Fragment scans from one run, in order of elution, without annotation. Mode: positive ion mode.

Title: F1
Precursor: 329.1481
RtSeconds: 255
x: [120.0756, 131.0648, 136.0704, 141.0855, 145.0775, 146.0549, 160.0699, 165.0488, 172.0684, 182.0906, 182.9012, 184.1021, 184.8601, 190.0827, 198.1217, 202.9984, 204.0615, 205.0888, 213.1329, 215.0793, 283.1052, 327.1873]
int: [100, 22, 29, 22, 26, 21, 22, 25, 22, 22, 19, 28, 23, 49, 22, 20, 30, 21, 23, 26, 23, 47]

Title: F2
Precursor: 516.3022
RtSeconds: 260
x: [131.0652, 133.0802, 155.0648, 156.0677, 173.0764, 175.0919, 177.1074, 195.1173, 196.1212, 199.0924, 225.0405, 239.1466, 243.1186, 257.1336, 261.0204, 261.1301, 287.1469, 305.1538, 349.1837, 367.1954, 411.2197, 499.2758]
int: [18, 100, 65, 14, 56, 39, 38, 32, 17, 17, 37, 37, 25, 22, 18, 34, 43, 15, 14, 16, 21, 41]

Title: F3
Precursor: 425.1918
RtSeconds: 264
x: [133.0444, 162.0860, 163.0889, 168.0743, 169.9972, 172.0553, 184.0141, 194.1108, 198.0862, 210.0752, 218.0789, 243.0745, 244.0929, 245.0919, 258.0939, 263.1344, 264.1216, 295.1925, 305.1472, 310.1587, 341.1519, 389.1698]
int: [13, 100, 18, 11, 18, 11, 12, 12, 16, 13, 15, 12, 18, 12, 13, 16, 39, 18, 34, 14, 20, 12]

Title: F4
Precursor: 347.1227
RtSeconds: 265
x: [130.0616, 146.0545, 147.0387, 155.1014, 156.1037, 162.0842, 165.0496, 172.1270, 184.0712, 185.0740, 188.0685, 190.1184, 203.0756, 227.1965, 236.1251, 237.1244, 238.0806, 249.0975, 260.0872, 273.0721, 276.8929, 328.1453]
int: [25, 23, 29, 77, 28, 18, 25, 43, 25, 23, 19, 74, 27, 25, 100, 21, 19, 18, 32, 18, 22, 19]

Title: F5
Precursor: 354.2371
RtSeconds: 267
x: [167.1492, 168.1533, 183.1807, 195.1445, 212.1224, 223.1395, 225.1197, 226.1232, 243.1300, 257.1823]
int: [100, 9, 13, 45, 5, 16, 52, 8, 12, 10]

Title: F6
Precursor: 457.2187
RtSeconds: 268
x: [121.0581, 136.0697, 150.0857, 155.1013, 172.1289, 178.0810, 179.0819, 184.0141, 211.1383, 212.0450, 214.0799, 263.1000, 267.1339, 280.1147, 281.1210, 291.1647, 295.1629, 310.1533, 319.1629, 337.1754, 373.1733, 374.1765]
int: [11, 19, 8, 9, 8, 100, 9, 8, 21, 10, 8, 24, 7, 14, 7, 8, 10, 11, 11, 30, 16, 12]

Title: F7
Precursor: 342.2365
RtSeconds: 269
x: [155.1014, 172.0552, 172.1281, 173.1309, 174.9880, 181.0809, 183.1445, 185.1606, 211.1392, 220.0931, 224.0876, 225.0876, 238.1030, 242.0986, 250.9958, 272.1255, 282.2791, 325.2903, 326.2933, 339.1530, 340.1613, 342.2346]
int: [43, 7, 100, 9, 5, 6, 9, 7, 12, 6, 40, 5, 7, 5, 8, 9, 6, 27, 10, 26, 11, 8]

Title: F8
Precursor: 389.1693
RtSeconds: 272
x: [120.0749, 129.0490, 136.0708, 140.0635, 149.0178, 186.0859, 198.1460, 212.1239, 216.1170, 230.1345, 233.0864, 245.1250, 246.1079, 246.1280, 255.1069, 259.1008, 299.0456, 307.1321, 309.1479, 317.0568, 329.1471, 330.1511]
int: [14, 14, 25, 13, 100, 18, 11, 13, 13, 20, 12, 79, 13, 21, 13, 15, 25, 12, 14, 13, 52, 18]

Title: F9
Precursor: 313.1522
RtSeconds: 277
x: [120.0753, 128.1012, 146.0537, 152.0769, 155.0283, 155.1020, 158.0655, 158.1123, 188.0661, 191.0330, 203.0647, 207.0972, 209.1029, 211.1094, 247.0817, 254.1006, 256.2600, 267.1117, 268.1136, 293.0872, 294.1214, 311.1000]
int: [95, 57, 38, 18, 19, 20, 27, 100, 53, 18, 22, 17, 28, 16, 17, 16, 29, 40, 18, 24, 83, 20]

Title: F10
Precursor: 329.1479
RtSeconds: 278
x: [120.0742, 131.0424, 136.0698, 139.1177, 141.0971, 154.9979, 158.0912, 158.9783, 161.0902, 167.1129, 185.1243, 195.1078, 202.0824, 211.0827, 212.1094, 227.0756, 234.0574, 248.0895, 259.1047, 261.0994, 262.1042, 286.1527]
int: [13, 11, 66, 13, 15, 10, 25, 9, 9, 100, 17, 11, 10, 8, 9, 10, 13, 23, 9, 31, 12, 9]

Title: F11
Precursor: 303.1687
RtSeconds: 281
x: [129.0635, 146.0539, 160.1071, 167.0683, 168.0052, 168.0743, 169.0701, 170.0549, 171.1112, 179.9824, 188.0333, 188.0686, 189.9783, 195.1070, 206.1134, 207.1143, 210.0751, 226.0714, 229.1667, 255.1326, 258.1576, 262.0270]
int: [13, 12, 100, 11, 12, 15, 13, 12, 11, 22, 11, 14, 14, 11, 91, 13, 29, 14, 19, 22, 12, 12]

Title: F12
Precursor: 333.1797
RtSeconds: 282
x: [121.0589, 136.0560, 144.0744, 148.0568, 166.0817, 167.1118, 169.0702, 170.0724, 175.0806, 182.0192, 187.1434, 188.0667, 204.1206, 205.1228, 215.1133, 215.1403, 233.1509, 242.0450, 262.0254, 295.1916, 313.2028, 315.1694]
int: [20, 84, 15, 37, 16, 32, 39, 20, 27, 17, 28, 22, 100, 28, 22, 18, 16, 22, 22, 34, 21, 15]

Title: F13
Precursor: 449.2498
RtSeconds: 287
x: [128.1009, 173.1152, 174.1082, 199.1768, 211.1382, 212.1237, 227.1710, 230.1352, 231.1353, 241.1884, 245.1246, 246.1280, 248.1451, 259.1042, 262.0262, 263.0994, 267.1080, 279.0912, 287.1934, 288.1964, 335.0196, 429.2303]
int: [39, 9, 35, 17, 10, 9, 10, 48, 9, 9, 68, 10, 31, 9, 11, 15, 9, 13, 100, 16, 11, 10]

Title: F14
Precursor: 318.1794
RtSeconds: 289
x: [132.0754, 142.0588, 144.0750, 146.0539, 155.1029, 159.0868, 160.0889, 169.0560, 171.1438, 172.1276, 174.1235, 175.1268, 176.1029, 188.0659, 189.0677, 197.0443, 210.0751, 220.1301, 228.0874, 239.1335, 257.1258, 315.0970]
int: [36, 24, 39, 48, 31, 72, 25, 28, 45, 34, 65, 27, 27, 100, 36, 44, 44, 36, 64, 28, 24, 23]

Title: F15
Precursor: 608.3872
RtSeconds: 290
x: [133.0803, 175.0905, 177.1075, 178.1101, 221.1368, 273.0297, 591.3611]
int: [100, 11, 85, 13, 5, 4, 6]

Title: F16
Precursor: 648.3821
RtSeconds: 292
x: [155.0653, 169.9970, 177.1070, 184.0141, 193.0919, 194.1115, 239.1449, 262.0257, 263.1339, 272.0893, 310.1568, 311.1642, 333.1606, 355.1543, 359.1199, 469.1964, 484.1929, 545.6320, 560.2908, 565.2988, 635.1826, 646.2533]
int: [59, 48, 54, 37, 34, 42, 42, 49, 36, 34, 100, 75, 34, 32, 32, 34, 33, 30, 31, 30, 31, 42]

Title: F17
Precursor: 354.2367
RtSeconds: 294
x: [120.0755, 127.1166, 133.0797, 155.1011, 155.1141, 156.1135, 160.0697, 167.1489, 168.1527, 169.0152, 179.1135, 183.1773, 188.0657, 195.1441, 196.1467, 201.1185, 222.1105, 223.1410, 237.1195, 257.1815, 262.0268, 280.0414]
int: [7, 7, 8, 14, 16, 7, 7, 100, 18, 7, 8, 6, 31, 38, 11, 42, 6, 13, 6, 12, 8, 10]

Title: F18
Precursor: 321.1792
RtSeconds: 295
x: [120.0753, 128.1015, 129.1030, 130.0600, 144.0756, 155.1008, 158.1129, 159.0847, 162.0866, 188.0656, 191.1138, 201.0442, 208.0929, 209.1226, 210.0770, 229.0717, 251.1521, 265.1896, 277.1930, 278.1001, 279.0906, 295.1954]
int: [24, 82, 15, 24, 100, 37, 16, 23, 26, 63, 34, 19, 21, 36, 21, 17, 16, 19, 19, 22, 48, 29]

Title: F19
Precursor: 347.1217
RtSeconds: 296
x: [144.0744, 155.1012, 156.0750, 170.0551, 172.1276, 173.1303, 175.1128, 181.0704, 184.0711, 188.1214, 198.0864, 210.0919, 228.0961, 229.0935, 229.1386, 230.0773, 231.0796, 251.0780, 281.0896, 299.1002, 309.0857, 327.1651]
int: [18, 95, 23, 26, 71, 28, 19, 17, 65, 61, 39, 25, 17, 36, 17, 100, 25, 20, 63, 36, 59, 19]

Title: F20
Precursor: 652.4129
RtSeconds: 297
x: [131.0660, 133.0804, 134.0843, 159.0957, 169.9977, 175.0913, 177.1071, 213.1560, 220.0918, 221.1330, 227.0603, 240.0781, 265.1613, 310.1583, 311.1626, 311.3102, 312.1699, 329.3210, 353.2154, 379.8940, 449.1314, 639.6326]
int: [10, 72, 9, 7, 7, 23, 100, 8, 8, 16, 9, 9, 10, 10, 15, 21, 8, 22, 9, 7, 7, 9]

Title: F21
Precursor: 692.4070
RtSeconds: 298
x: [133.0799, 155.0667, 157.0700, 177.1066, 178.1185, 194.1109, 211.1396, 213.1565, 216.0940, 271.0828, 278.0894, 292.0092, 293.1516, 308.9794, 309.1458, 349.0569, 354.1651, 360.1830, 426.0628, 453.1964, 549.2471, 690.3613]
int: [68, 65, 46, 83, 36, 100, 58, 56, 47, 53, 39, 43, 43, 46, 40, 39, 44, 39, 48, 39, 40, 41]

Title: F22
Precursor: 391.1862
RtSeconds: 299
x: [115.9515, 129.0491, 149.0184, 175.0811, 180.0961, 188.0651, 213.1588, 217.1282, 225.1193, 226.1227, 231.1087, 243.1296, 259.1047, 260.1049, 266.0688, 269.0917, 273.1306, 281.1218, 309.1489, 311.1670, 345.0682, 391.1853]
int: [3, 3, 33, 3, 3, 8, 3, 3, 26, 3, 5, 10, 17, 7, 3, 4, 3, 2, 3, 4, 3, 100]

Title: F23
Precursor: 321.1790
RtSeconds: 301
x: [120.0758, 128.1012, 129.1053, 131.0441, 134.0910, 144.0751, 146.0904, 162.0864, 163.0896, 188.0662, 208.0926, 209.0970, 229.1655, 279.0919]
int: [13, 100, 10, 4, 13, 31, 7, 76, 12, 10, 46, 6, 5, 5]

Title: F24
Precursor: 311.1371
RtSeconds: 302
x: [119.0437, 120.0753, 130.0596, 136.0701, 137.0734, 146.0281, 146.0545, 147.0622, 151.0829, 159.9257, 160.0700, 164.8679, 205.0921, 210.0772, 215.0777, 220.0752, 233.1255, 238.1181, 239.1217, 247.0943, 251.0779, 311.1367]
int: [22, 46, 18, 100, 21, 11, 24, 22, 12, 15, 13, 16, 16, 13, 11, 12, 11, 52, 21, 20, 13, 31]

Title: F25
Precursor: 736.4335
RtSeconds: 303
x: [133.0788, 155.0668, 177.1060, 178.1111, 194.1106, 217.1040, 223.0506, 233.0890, 243.1180, 261.0857, 262.0253, 262.0875, 299.0537, 346.1016, 351.0668, 393.1147, 394.1521, 437.2381, 482.0891, 495.0472, 524.1196, 550.7549]
int: [62, 40, 91, 45, 100, 44, 40, 60, 53, 40, 37, 45, 34, 39, 34, 59, 46, 35, 36, 35, 43, 40]

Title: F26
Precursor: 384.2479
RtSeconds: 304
x: [109.0584, 112.0707, 166.0520, 179.1491, 180.1530, 190.0275, 191.1025, 194.1115, 195.1100, 197.1599, 210.0869, 212.1232, 222.1451, 225.0400, 225.1568, 226.1517, 229.0688, 241.1290, 241.1873, 277.0803, 284.1260, 295.1921]
int: [19, 99, 21, 100, 21, 21, 16, 59, 25, 37, 23, 20, 17, 17, 82, 33, 24, 16, 30, 16, 27, 26]

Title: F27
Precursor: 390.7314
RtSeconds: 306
x: [129.0483, 149.0179, 150.0208, 167.0289, 172.0692, 186.0869, 194.1106, 195.1180, 219.1152, 229.1504, 230.1333, 232.1387, 261.1204, 311.1637, 313.1670, 329.1736, 331.1728, 336.1737, 371.1716, 387.2137, 388.2227, 389.2100]
int: [24, 100, 21, 26, 12, 15, 15, 16, 13, 11, 10, 10, 18, 50, 30, 23, 13, 11, 12, 10, 16, 14]

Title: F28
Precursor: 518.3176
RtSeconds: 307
x: [133.0798, 177.1071, 195.1178, 199.0915, 219.1180, 239.1458, 243.1193, 250.1379, 272.1505, 283.1735, 287.1476, 294.1652, 310.1576, 327.2003, 331.1732, 371.2270, 375.2002, 415.2536, 471.2326, 479.2769, 501.2892, 501.7923]
int: [43, 100, 49, 62, 58, 76, 70, 25, 40, 45, 47, 45, 32, 38, 55, 46, 35, 39, 27, 33, 73, 45]

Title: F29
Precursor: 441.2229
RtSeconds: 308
x: [128.1010, 141.9525, 164.1011, 166.0811, 198.0873, 208.0924, 210.1083, 212.1236, 230.1131, 230.1349, 246.1096, 258.1307, 264.1198, 275.1721, 279.1671, 311.1723, 321.1780, 322.1832, 357.1795, 358.1816, 387.1890, 405.2017]
int: [71, 9, 14, 32, 24, 31, 12, 16, 10, 43, 12, 10, 42, 19, 16, 13, 28, 9, 100, 25, 17, 26]

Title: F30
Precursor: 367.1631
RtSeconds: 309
x: [146.9849, 154.1168, 159.0871, 164.9939, 173.1021, 174.9890, 188.0109, 191.9352, 194.1110, 200.0770, 201.0974, 205.0860, 222.1084, 237.1346, 238.0394, 238.1378, 239.0421, 241.9663, 250.1392, 279.1307, 322.2101, 367.1649]
int: [14, 10, 11, 20, 13, 19, 28, 11, 28, 10, 29, 11, 18, 100, 31, 12, 14, 16, 14, 23, 10, 10]

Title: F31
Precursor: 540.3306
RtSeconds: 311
x: [133.0796, 151.0903, 175.0897, 177.1076, 195.1181, 199.0921, 219.1175, 228.1248, 239.1451, 243.1194, 250.1376, 272.1530, 283.1721, 287.1462, 294.1647, 327.1990, 338.1897, 371.2270, 375.2019, 415.2526, 523.3047, 523.8051]
int: [93, 34, 42, 84, 84, 40, 47, 61, 100, 66, 43, 37, 77, 91, 38, 75, 38, 77, 50, 34, 76, 53]

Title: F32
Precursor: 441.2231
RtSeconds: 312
x: [120.0757, 128.1013, 162.0863, 169.9974, 184.0123, 198.0275, 198.0864, 222.1078, 226.0617, 229.1527, 230.1355, 246.1086, 264.1200, 275.1714, 279.1683, 311.1709, 321.1809, 357.1787, 358.1822, 369.1797, 387.1913, 405.1964]
int: [23, 16, 100, 37, 18, 14, 58, 35, 31, 17, 16, 22, 59, 16, 52, 32, 36, 100, 28, 15, 24, 16]

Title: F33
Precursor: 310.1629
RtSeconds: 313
x: [120.0762, 130.0611, 144.0759, 146.0537, 149.0542, 154.0816, 154.1173, 159.0744, 163.0686, 169.0139, 176.0665, 184.0731, 186.1226, 202.0814, 204.1334, 215.0750, 222.1085, 227.8768, 236.1236, 245.8901, 251.0843, 261.1599]
int: [100, 46, 35, 26, 25, 35, 38, 21, 28, 23, 22, 22, 36, 27, 32, 22, 23, 21, 22, 24, 22, 44]

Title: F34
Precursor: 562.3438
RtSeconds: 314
x: [133.0806, 177.1072, 188.0669, 195.1170, 199.0908, 221.1339, 228.1233, 239.1451, 243.1188, 283.1714, 287.1450, 327.2003, 331.1752, 338.1909, 371.2283, 372.2297, 374.0912, 375.1997, 415.2506, 419.2277, 545.3177, 547.3315]
int: [77, 76, 34, 71, 43, 71, 41, 97, 41, 100, 56, 59, 43, 35, 60, 28, 43, 28, 33, 42, 73, 28]

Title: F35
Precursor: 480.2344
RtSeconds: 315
x: [128.1011, 162.0848, 166.0812, 170.1152, 181.0915, 188.0672, 194.1119, 196.1282, 205.0921, 208.0930, 230.1341, 241.1505, 258.1099, 262.0256, 275.1724, 303.1690, 314.1831, 318.1781, 321.1791, 322.1808, 327.0948, 391.1504]
int: [88, 16, 17, 13, 27, 25, 18, 14, 21, 52, 50, 13, 15, 23, 21, 17, 15, 16, 100, 25, 12, 12]

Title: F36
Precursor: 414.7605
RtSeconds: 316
x: [172.1284, 222.1084, 250.1406, 262.1419, 271.1526, 274.9133, 275.9135, 276.9123, 292.9246, 343.0122, 344.9933, 345.9940, 346.9914, 361.0259, 362.0249, 363.0045, 364.0049, 379.0371, 381.0327, 411.2036, 412.1818, 413.2225]
int: [10, 28, 6, 6, 6, 100, 22, 27, 14, 9, 62, 12, 6, 35, 9, 20, 9, 16, 7, 8, 7, 7]

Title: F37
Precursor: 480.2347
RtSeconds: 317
x: [128.1010, 164.1011, 174.0865, 188.0662, 189.0713, 201.0976, 205.0926, 206.0959, 212.1235, 229.0932, 230.1348, 231.1389, 247.1044, 248.1073, 248.1464, 269.1468, 314.1849, 318.1808, 360.1902, 361.1939, 396.1912, 426.2020]
int: [85, 11, 7, 52, 8, 5, 100, 13, 6, 7, 52, 7, 29, 7, 6, 7, 15, 14, 62, 10, 27, 6]

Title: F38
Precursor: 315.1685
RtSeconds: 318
x: [120.0754, 135.0866, 137.0177, 137.0779, 150.0870, 168.0741, 170.0204, 179.1113, 188.0654, 194.1018, 202.0081, 224.1109, 237.1353, 238.1407, 239.1485, 242.0769, 269.1627, 283.1425, 284.1463, 285.1201, 286.1407, 315.1681]
int: [13, 16, 7, 14, 9, 8, 9, 12, 11, 10, 8, 7, 55, 12, 14, 20, 22, 100, 33, 10, 22, 50]

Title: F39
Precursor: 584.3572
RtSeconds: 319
x: [133.0801, 177.1064, 199.0923, 213.0610, 215.1367, 243.0814, 250.1395, 283.1718, 327.1288, 331.1735, 356.1873, 388.0933, 395.2226, 457.8294, 525.2267, 547.1979, 563.1611, 565.2142, 567.2065, 568.2309, 569.2325, 582.2825]
int: [77, 88, 46, 50, 42, 50, 100, 48, 45, 45, 44, 51, 51, 52, 44, 49, 54, 64, 53, 85, 49, 64]

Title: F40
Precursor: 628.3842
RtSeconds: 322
x: [133.0808, 177.1074, 194.1115, 195.1163, 219.1167, 239.1454, 243.1185, 283.1716, 287.1474, 327.1994, 331.1727, 371.2277, 415.2566, 472.8281, 540.9277, 541.9280, 542.9178, 558.9381, 559.9368, 560.9335, 576.9552, 611.3605]
int: [52, 56, 37, 31, 42, 45, 60, 53, 42, 41, 40, 57, 46, 36, 100, 57, 37, 99, 71, 66, 36, 40]

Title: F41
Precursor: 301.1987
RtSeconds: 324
x: [131.0802, 133.0951, 135.0756, 137.0889, 145.0963, 147.1118, 149.0901, 159.0744, 159.1116, 161.1272, 163.1071, 173.0919, 173.1273, 177.0862, 181.0726, 187.1437, 191.1016, 197.1277, 205.1539, 215.1387, 233.1505, 234.1547]
int: [44, 27, 34, 31, 52, 29, 73, 82, 48, 32, 26, 40, 36, 100, 28, 69, 30, 31, 28, 69, 70, 26]

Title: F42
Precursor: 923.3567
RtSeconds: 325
x: [194.1101, 622.1936, 736.2524, 888.3240, 904.3366, 905.3414, 906.3316, 907.3343, 908.3395, 910.3503]
int: [5, 10, 4, 5, 11, 4, 100, 55, 11, 4]

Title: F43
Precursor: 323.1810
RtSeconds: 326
x: [143.0469, 154.1191, 157.0959, 157.1288, 160.0441, 162.0501, 168.0759, 180.0240, 181.0922, 195.0877, 198.9488, 207.0759, 210.0760, 211.0817, 216.9599, 217.0947, 246.1117, 252.1377, 263.1182, 276.1000, 279.0894, 293.1272]
int: [32, 33, 30, 31, 28, 27, 58, 30, 39, 51, 32, 27, 43, 46, 33, 27, 28, 27, 30, 75, 100, 61]

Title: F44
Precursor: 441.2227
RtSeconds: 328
x: [120.0760, 134.0903, 144.0759, 162.0863, 163.0894, 184.0140, 198.0870, 222.1089, 246.1095, 264.1202, 279.1684, 321.1786, 357.1797, 387.1876]
int: [20, 7, 5, 100, 18, 5, 11, 5, 4, 19, 16, 18, 21, 5]

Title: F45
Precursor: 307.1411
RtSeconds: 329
x: [146.0899, 148.0443, 156.0749, 159.0860, 160.0891, 162.0605, 176.0396, 182.0205, 183.0871, 187.0561, 188.0651, 193.0757, 197.0723, 223.0946, 230.0941, 244.1079, 258.1438, 262.2164, 282.1579, 290.2100, 304.2821, 307.1410]
int: [11, 20, 13, 100, 11, 15, 12, 12, 34, 12, 17, 15, 12, 12, 15, 33, 12, 14, 11, 36, 14, 37]

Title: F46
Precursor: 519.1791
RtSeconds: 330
x: [139.0325, 145.0259, 188.0694, 189.0730, 190.0664, 225.0418, 237.1563, 245.0916, 257.0774, 300.0841, 301.0866, 429.2221]
int: [8, 8, 100, 8, 4, 4, 7, 14, 7, 28, 8, 4]

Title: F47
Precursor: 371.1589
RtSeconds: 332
x: [120.0754, 121.0789, 123.0391, 136.0331, 136.0700, 137.0737, 147.0383, 162.0860, 163.0906, 165.0496, 166.0534, 168.0597, 170.1126, 178.0806, 182.0767, 245.0999, 368.2405]
int: [100, 6, 7, 4, 70, 11, 16, 57, 5, 95, 9, 4, 6, 6, 22, 6, 5]

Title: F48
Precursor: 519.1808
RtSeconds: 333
x: [139.0328, 183.0863, 183.1798, 188.0689, 189.0733, 205.0806, 206.0840, 211.1768, 225.0399, 225.1924, 229.0930, 239.1729, 243.1650, 245.0929, 300.0847, 341.1472, 366.1324, 367.1377, 395.1771, 422.8551, 461.1854, 480.9592]
int: [21, 22, 23, 100, 24, 77, 19, 54, 25, 33, 43, 40, 23, 40, 53, 19, 75, 18, 19, 25, 23, 19]

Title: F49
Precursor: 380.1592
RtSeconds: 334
x: [118.0597, 120.0744, 146.0547, 147.0870, 166.0827, 169.0714, 188.0659, 193.0929, 194.1115, 210.1062, 222.1096, 236.1237, 258.9187, 259.9170, 260.8979, 274.9127, 275.9125, 278.9104, 295.1902, 313.2054, 377.1847, 378.1882]
int: [10, 18, 27, 23, 9, 13, 100, 36, 29, 13, 9, 27, 49, 10, 52, 70, 14, 11, 17, 13, 17, 11]

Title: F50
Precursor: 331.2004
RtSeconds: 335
x: [120.0753, 144.0728, 166.8963, 180.9384, 186.1436, 188.1386, 189.1415, 196.9350, 197.1604, 198.9489, 200.9295, 207.1072, 213.0612, 214.9463, 216.9268, 216.9630, 217.1281, 232.9562, 234.1451, 235.1477, 239.0780, 245.1009]
int: [7, 8, 9, 14, 10, 94, 7, 9, 7, 13, 20, 7, 16, 16, 10, 13, 10, 11, 100, 17, 7, 7]

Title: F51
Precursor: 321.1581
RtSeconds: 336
x: [120.0759, 128.1009, 133.0585, 134.0909, 144.0756, 160.1062, 162.0863, 163.0898, 173.1018, 174.1069, 180.9387, 181.9388, 196.9344, 198.9495, 201.0411, 214.9455, 216.9606, 279.0910, 321.1585]
int: [7, 14, 14, 18, 31, 8, 100, 11, 20, 11, 19, 4, 12, 31, 4, 11, 19, 5, 13]

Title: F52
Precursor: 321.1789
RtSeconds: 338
x: [128.1018, 133.0587, 134.0902, 136.1053, 144.0762, 146.1119, 153.0968, 154.1180, 162.0862, 163.0899, 173.1032, 174.1091, 180.9381, 196.9345, 198.9503, 199.9524, 206.1123, 214.9449, 216.9612, 220.1291, 232.9549, 279.0903]
int: [7, 12, 11, 6, 24, 6, 6, 16, 100, 8, 10, 14, 29, 22, 62, 12, 6, 21, 25, 11, 11, 8]

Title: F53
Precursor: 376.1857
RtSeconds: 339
x: [120.0775, 130.0589, 141.0986, 146.0550, 156.1325, 159.0862, 166.0813, 169.0922, 170.0558, 188.0658, 193.0916, 204.0967, 208.1252, 211.1040, 215.1485, 228.0615, 274.9122, 286.9102, 295.1920, 300.9696, 313.2026, 336.8602]
int: [24, 47, 27, 35, 22, 35, 25, 84, 28, 21, 26, 28, 37, 100, 34, 29, 35, 24, 70, 23, 38, 24]

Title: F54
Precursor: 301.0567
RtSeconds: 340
x: [132.9349, 139.9863, 140.1370, 142.0259, 167.0549, 169.0700, 176.9347, 180.9386, 182.9174, 185.0660, 186.1439, 194.9364, 196.9349, 198.9490, 200.9297, 204.9333, 209.0661, 214.9449, 215.9461, 232.9542, 247.0453, 260.1149]
int: [23, 26, 59, 22, 66, 25, 27, 52, 24, 24, 50, 28, 100, 45, 27, 24, 23, 40, 23, 26, 25, 31]

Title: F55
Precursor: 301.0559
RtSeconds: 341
x: [130.0590, 140.1380, 167.0551, 169.0709, 180.9389, 182.9189, 183.9178, 185.0659, 185.1018, 186.1436, 187.1483, 196.9347, 198.9497, 204.9313, 214.9444, 216.9246, 216.9598, 232.9568, 245.0907, 247.0464, 260.1146, 299.1744]
int: [6, 32, 100, 13, 22, 8, 6, 26, 26, 42, 8, 35, 21, 7, 14, 6, 8, 8, 9, 22, 28, 7]

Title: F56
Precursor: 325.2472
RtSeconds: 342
x: [121.0226, 134.0906, 154.1169, 155.1195, 167.0554, 171.1450, 180.9391, 181.9386, 182.9366, 196.9341, 197.9338, 198.9499, 199.9514, 200.9485, 209.1232, 214.9442, 215.9433, 216.9605, 217.9624, 232.0046, 232.9565, 279.0901]
int: [8, 5, 59, 7, 6, 6, 60, 10, 5, 38, 6, 100, 5, 11, 13, 13, 9, 47, 8, 5, 10, 9]

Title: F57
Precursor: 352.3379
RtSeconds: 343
x: [134.0909, 143.1190, 144.0740, 162.0856, 167.0677, 168.0782, 169.0741, 174.0872, 181.0831, 182.0930, 183.0954, 184.1094, 188.0655, 192.0988, 194.1109, 196.1076, 197.1115, 221.9653, 227.1960, 236.1234, 250.0094, 322.1523]
int: [8, 8, 14, 19, 9, 12, 8, 11, 34, 21, 9, 8, 12, 9, 8, 100, 14, 8, 39, 9, 9, 7]

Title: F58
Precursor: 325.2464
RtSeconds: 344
x: [121.0225, 145.0961, 146.0549, 154.1173, 155.1203, 170.1105, 171.1450, 180.9389, 181.9392, 191.1004, 196.9341, 197.9332, 198.9496, 199.9489, 214.9462, 215.9456, 216.9603, 230.0671, 232.0030, 232.9556, 237.0005, 250.0126]
int: [17, 8, 5, 100, 10, 7, 20, 42, 6, 5, 22, 5, 58, 6, 10, 5, 32, 8, 32, 10, 5, 18]

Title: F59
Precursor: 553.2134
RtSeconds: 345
x: [243.1309, 258.0683, 266.0620, 287.0453, 288.0514, 304.0725, 305.0762, 377.0931, 394.1215, 395.1051, 405.0931, 407.1389, 422.1178, 444.1740, 490.1790, 507.2068, 508.1938, 525.2176, 526.2204, 535.2022, 536.2053, 553.2127]
int: [8, 10, 17, 19, 8, 45, 6, 22, 12, 11, 13, 7, 16, 8, 13, 32, 21, 25, 10, 20, 7, 100]

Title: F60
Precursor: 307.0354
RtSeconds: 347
x: [114.0839, 120.0758, 129.0635, 131.0422, 131.0791, 133.0946, 156.0868, 158.1117, 159.1136, 161.0906, 166.0811, 167.0553, 167.0842, 169.0936, 199.0570, 215.1142, 221.1234, 227.1954, 232.0009, 247.1166, 293.0941, 304.2835]
int: [12, 100, 12, 7, 16, 7, 8, 11, 10, 8, 38, 7, 8, 8, 7, 8, 8, 10, 17, 7, 7, 17]

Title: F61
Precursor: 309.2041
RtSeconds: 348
x: [117.0654, 120.0762, 121.0225, 129.0639, 131.0804, 132.0824, 139.9859, 145.0964, 146.0538, 148.0703, 163.1073, 167.0786, 168.8634, 171.1101, 172.1164, 182.0548, 192.0166, 195.0874, 206.1497, 208.0608, 211.0789, 221.1241]
int: [40, 100, 15, 23, 35, 16, 20, 32, 15, 21, 17, 18, 22, 17, 15, 19, 14, 30, 15, 18, 21, 38]

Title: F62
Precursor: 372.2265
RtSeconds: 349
x: [130.0584, 132.0962, 139.0808, 140.1375, 144.0394, 170.0549, 186.1237, 188.0660, 199.1270, 208.8984, 209.8991, 210.1111, 221.1233, 226.9089, 236.9040, 242.1129, 244.9187, 249.9254, 253.1514, 267.9342, 295.1953, 370.2136]
int: [40, 30, 34, 56, 29, 78, 29, 100, 29, 82, 38, 30, 41, 50, 97, 80, 75, 39, 44, 38, 33, 42]

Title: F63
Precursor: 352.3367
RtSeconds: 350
x: [133.0585, 134.0896, 144.0758, 155.1015, 159.1115, 162.0864, 162.1220, 166.0813, 168.1336, 185.1665, 196.1090, 201.0905, 206.0960, 208.0934, 225.0404, 227.1940, 230.1376, 239.1706, 248.1286, 291.1708, 303.2424, 349.1701]
int: [10, 9, 13, 10, 9, 100, 11, 9, 29, 10, 17, 10, 10, 22, 10, 16, 17, 13, 9, 13, 15, 9]

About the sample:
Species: Aspergillus fumigatus
Mass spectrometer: impact II
Study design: Aspergillus fumigatus CBS144.89 was grown in three different media (AF6, YPD and EG:JM). The design compares metabolite profiles across media.
Medium: EG:JM
Strain: CBS144.89
Project: Aspergillus fumigatus CBS144.89 in different media
Accession: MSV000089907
